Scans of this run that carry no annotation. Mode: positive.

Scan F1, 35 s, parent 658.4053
641.3879:100 640.4236:96 649.8156:82 650.4686:39 623.3588:27 642.0618:25 614.3617:24 646.3393:16 639.4423:13 622.4808:12 645.4408:10 615.3763:10 628.1448:9 648.7073:9

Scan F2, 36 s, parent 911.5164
893.5923:100 889.9178:21 867.4874:20 902.2555:17 651.6200:16 900.2183:16 884.5802:15 898.1796:11 891.9822:11 851.3049:10 894.4653:9 883.6699:9 790.2843:8 888.8516:8

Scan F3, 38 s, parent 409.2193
391.1869:100 409.2207:33 392.1532:25 373.3033:16 349.1700:11 365.2515:11 400.8156:9 400.0705:8 381.1999:7 363.2849:5 347.0977:5 374.1955:5 291.2520:4 334.2763:3

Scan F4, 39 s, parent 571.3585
553.2542:100 554.2450:61 562.5815:38 527.2749:19 535.3498:14 528.3577:12 549.6068:9 561.5967:8 286.1045:8 511.2887:7 510.3663:7 536.4349:7 560.3159:7 543.3766:6

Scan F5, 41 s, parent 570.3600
552.2585:100 553.3614:88 561.8828:39 535.2510:22 561.0692:19 385.2783:11 534.1942:11 526.2508:11 510.3626:10 465.2832:9 548.5538:8 483.3084:7 558.7805:7 527.1962:7

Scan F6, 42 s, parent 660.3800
642.3672:100 643.2969:77 660.3786:43 625.3558:25 641.3021:23 649.4308:22 616.4623:20 651.3948:17 601.4465:15 617.2653:15 562.5578:12 624.4754:11 650.7141:10 600.2967:9

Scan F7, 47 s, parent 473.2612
455.1715:100 456.1830:38 464.3782:26 429.2065:24 413.1268:24 431.0743:21 451.2387:17 417.2921:15 416.2785:14 437.2349:14 461.5208:11 411.2055:11 401.3121:10 466.5494:9

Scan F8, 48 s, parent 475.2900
419.2123:100 457.2061:23 416.2316:19 363.0867:11 458.2528:7 466.8854:6 431.3047:5 466.0826:4 419.9988:4 415.2664:4 439.3103:4

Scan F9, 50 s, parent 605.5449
605.5507:100 587.3568:72 588.3893:59 265.2190:28 596.1511:16 597.0792:13 507.3418:12 267.2522:11 508.4255:10 561.4068:9 562.2869:9 533.3694:8 321.2678:7 545.4563:7

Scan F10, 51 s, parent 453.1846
435.2287:100 436.1587:50 444.4644:36 434.3082:16 417.3232:13 409.2520:12 393.3138:12 355.2768:9 437.2755:9 411.2219:8 418.2990:5 407.4454:5 352.1803:5 227.1661:5

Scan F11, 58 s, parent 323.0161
323.0152:100 304.0211:21 295.0211:14 251.0316:11 305.0247:9 223.0369:3 98.9834:3 175.0010:2 296.0243:2 252.0359:2 163.1102:1 250.0479:1 121.0266:1

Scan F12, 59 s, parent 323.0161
305.1447:100 304.1708:21 306.1476:16 279.1598:12 277.3041:11 267.1645:10 195.1729:8 288.0881:8 278.3487:7 266.1714:6 281.1677:5 205.1088:5 261.1110:5 223.0676:5

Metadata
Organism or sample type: Homo sapiens
Mass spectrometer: LTQ Orbitrap Velos
Preparation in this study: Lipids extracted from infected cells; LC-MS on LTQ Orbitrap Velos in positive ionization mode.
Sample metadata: material: cells; time: 24 h post-infection; treatment: icSARS-CoV delta ORF6 mutant infection; method: lipidomics, positive ionization, LTQ Orbitrap Velos; strain: 2B4; dose: MOI 5
Title: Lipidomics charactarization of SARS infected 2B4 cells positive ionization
